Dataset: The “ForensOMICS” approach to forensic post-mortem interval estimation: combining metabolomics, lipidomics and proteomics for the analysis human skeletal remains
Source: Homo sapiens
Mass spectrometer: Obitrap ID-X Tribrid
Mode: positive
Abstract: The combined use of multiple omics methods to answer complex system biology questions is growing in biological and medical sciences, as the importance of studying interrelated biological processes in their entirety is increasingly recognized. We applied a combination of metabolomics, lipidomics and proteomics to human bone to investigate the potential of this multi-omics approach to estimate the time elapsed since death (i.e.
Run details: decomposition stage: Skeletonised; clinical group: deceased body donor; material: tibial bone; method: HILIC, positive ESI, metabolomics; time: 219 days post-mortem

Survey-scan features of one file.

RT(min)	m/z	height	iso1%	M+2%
4.03	651.455	7.0e4	-	-
4.03	578.746	4.7e4	-	-
4.03	582.370	4.6e4	-	-
4.03	701.559	3.2e4	-	-
4.07	392.749	4.4e4	-	-
4.10	554.058	1.2e5	-	-
4.10	597.750	9.4e4	-	-
4.10	508.993	8.9e4	-	-
4.10	863.534	6.0e4	-	-
4.10	528.907	4.1e4	-	-
4.10	862.672	4.0e4	-	-
4.10	680.806	3.8e4	-	-
4.10	227.175	3.7e4	-	-
4.11	170.128	5.0e4	-	-
4.11	495.813	4.4e4	-	-
4.11	479.643	4.3e4	-	-
4.11	627.101	3.9e4	-	-
4.11	174.149	3.8e4	-	-
4.11	155.118	5.6e4	-	-
4.12	904.691	2.4e5	-	-
4.12	690.494	2.1e5	-	-
4.12	550.418	1.9e5	-	-
4.12	513.888	1.8e5	-	-
4.12	482.405	1.5e5	-	-
4.12	682.998	1.5e5	-	-
4.12	643.906	1.5e5	-	-
4.12	876.660	1.4e5	-	-
4.12	858.600	1.2e5	-	-
4.12	596.509	1.1e5	-	-
4.12	438.379	1.1e5	-	-
4.12	817.642	1.1e5	-	-
4.12	570.457	1.0e5	-	-
4.12	508.456	9.7e4	-	-
4.12	865.594	9.4e4	-	-
4.12	167.118	8.4e4	-	-
4.12	209.128	7.2e4	-	-
4.12	837.088	6.9e4	-	-
4.12	665.795	6.7e4	-	-
4.12	642.110	6.6e4	-	-
4.12	641.538	6.1e4	-	-
4.12	564.070	5.8e4	-	-
4.12	572.932	5.7e4	-	-
4.12	924.639	4.8e4	-	-
4.12	637.113	4.7e4	-	-
4.12	828.515	4.6e4	-	-
4.12	779.047	4.2e4	-	-
4.12	114.102	4.2e4	-	-
4.12	527.434	4.2e4	-	-
4.12	349.183	4.2e4	-	-
4.12	385.379	4.0e4	-	-
4.12	519.376	3.8e4	-	-
4.12	994.751	3.8e4	-	-
4.12	617.461	3.7e4	-	-
4.12	128.107	3.7e4	-	-
4.12	124.075	3.7e4	-	-
4.12	184.144	3.6e4	-	-
4.12	644.457	3.6e4	-	-
4.12	864.036	3.6e4	-	-
4.12	101.059	3.5e4	-	-
4.12	466.410	3.5e4	-	-
4.12	195.112	3.5e4	-	-
4.12	626.396	3.5e4	-	-
4.12	217.105	3.4e4	-	-
4.12	135.055	3.3e4	-	-
4.12	741.466	3.3e4	-	-
4.12	392.373	3.2e4	-	-
4.12	297.242	3.1e4	-	-
4.13	887.608	6.1e4	-	-
4.15	173.460	1.5e5	-	-
4.15	776.485	4.9e4	-	-
4.17	489.815	5.7e4	-	-
4.17	651.788	5.0e4	-	-
4.17	598.419	4.5e4	-	-
4.17	745.585	4.4e4	-	-
4.17	744.452	4.1e4	-	-
4.17	251.000	3.6e4	-	-
4.17	543.339	3.5e4	-	-
4.17	145.076	3.1e4	-	-
4.18	600.431	3.6e4	-	-
4.18	967.664	3.5e4	-	-
4.18	622.772	3.3e4	-	-
4.19	236.100	5.3e4	-	-
4.19	885.549	4.3e4	-	-
4.19	136.075	4.3e4	-	-
4.19	160.133	4.2e4	-	-
4.19	640.738	4.1e4	-	-
4.19	578.746	4.0e4	-	-
4.19	553.486	3.3e4	-	-
4.19	801.060	3.2e4	-	-
4.20	705.011	1.1e5	-	-
4.20	713.008	7.1e4	-	-
4.20	624.956	5.5e4	-	-
4.20	302.196	4.2e4	-	-
4.20	379.249	4.0e4	-	-
4.20	484.380	3.9e4	-	-
4.20	415.253	3.1e4	-	-
4.22	214.118	5.7e4	-	-
4.24	964.712	9.6e4	-	-
4.24	837.089	3.5e4	-	-
4.25	921.689	6.4e4	-	-
4.25	833.637	6.0e4	-	-
4.25	372.259	5.5e4	-	-
4.25	710.494	3.9e4	-	-
4.25	556.404	3.8e4	-	-
4.25	401.763	3.8e4	-	-
4.25	701.559	3.7e4	-	-
4.25	864.529	3.4e4	-	-
4.25	626.396	3.2e4	-	-
4.25	221.128	3.2e4	-	-
4.25	709.514	3.2e4	-	-
4.25	416.285	3.2e4	-	-
4.26	109.076	1.2e5	-	-
4.27	622.440	1.1e5	-	-
4.27	539.717	7.1e4	-	-
4.27	600.382	5.1e4	-	-
4.27	597.045	4.8e4	-	-
4.27	492.376	4.7e4	-	-
4.27	672.409	4.4e4	-	-
4.27	640.737	4.3e4	-	-
4.27	521.828	4.1e4	-	-
4.27	143.117	3.3e4	-	-
4.27	683.499	3.3e4	-	-
4.27	279.159	3.2e4	-	-
4.27	700.426	3.1e4	-	-
4.29	543.339	4.1e4	-	-
4.29	886.050	3.6e4	-	-
4.29	644.457	3.5e4	-	-
4.29	139.086	3.4e4	-	-
4.29	474.290	3.2e4	-	-
4.30	173.462	1.5e5	-	-
4.30	905.694	1.3e5	-	-
4.30	583.743	5.9e4	-	-
4.30	798.500	5.7e4	-	-
4.30	269.128	4.7e4	-	-
4.30	640.402	4.5e4	-	-
4.30	580.929	3.9e4	-	-
4.30	250.999	3.2e4	-	-
4.32	242.113	3.5e4	-	-
4.35	519.041	3.5e4	-	-
4.36	185.128	5.8e4	-	-
4.37	118.122	7.2e4	-	-
4.37	165.102	7.0e4	-	-
4.37	657.533	3.9e4	-	-
4.37	146.100	3.7e4	-	-
4.37	180.101	3.6e4	-	-
4.37	392.374	3.5e4	-	-
4.37	298.185	3.1e4	-	-
4.37	119.060	3.1e4	-	-
4.39	563.736	1.3e5	-	-
4.39	479.309	1.1e5	49	-
4.39	880.614	9.8e4	-	-
4.39	150.074	8.0e4	-	-
4.39	815.076	7.3e4	-	-
4.39	658.474	6.1e4	-	-
4.39	151.086	4.8e4	-	-
4.39	611.721	4.5e4	-	-
4.39	702.501	4.4e4	-	-
4.39	172.152	3.6e4	-	-
4.39	509.459	3.4e4	-	-
4.39	277.190	3.3e4	-	-
4.39	499.313	3.2e4	-	-
4.39	859.102	3.1e4	-	-
4.42	491.374	2.2e5	-	-
4.42	816.639	2.0e5	-	-
4.42	668.481	1.9e5	-	-
4.42	772.613	1.7e5	-	-
4.42	709.946	1.6e5	-	-
4.42	721.505	1.5e5	58	-
4.42	528.405	1.5e5	-	-
4.42	205.097	1.3e5	-	-
4.42	771.050	1.2e5	-	-
4.42	700.556	9.2e4	-	-
4.42	800.559	9.0e4	-	-
4.42	690.995	8.7e4	-	-
4.42	567.695	8.5e4	-	-
4.42	627.101	8.2e4	-	-
4.42	217.105	8.2e4	-	-
4.42	656.529	8.1e4	-	-
4.42	534.387	8.0e4	-	-
4.42	965.715	7.8e4	-	-
4.42	512.415	7.7e4	-	-
4.42	553.019	6.8e4	-	-
4.42	153.102	6.7e4	-	-
4.42	745.586	6.3e4	-	-
4.42	680.805	5.7e4	-	-
4.42	146.092	5.6e4	-	-
4.42	130.162	5.6e4	-	-
4.42	181.097	5.4e4	-	-
4.42	695.481	5.4e4	-	-
4.42	776.483	5.3e4	-	-
4.42	688.484	4.6e4	-	-
4.42	578.746	4.6e4	-	-
4.42	145.076	4.6e4	-	-
4.42	350.326	4.5e4	-	-
4.42	788.477	4.1e4	-	-
4.42	946.151	4.1e4	-	-
4.42	370.736	3.9e4	-	-
4.42	385.379	3.9e4	-	-
4.42	284.178	3.9e4	-	-
4.42	225.134	3.8e4	-	-
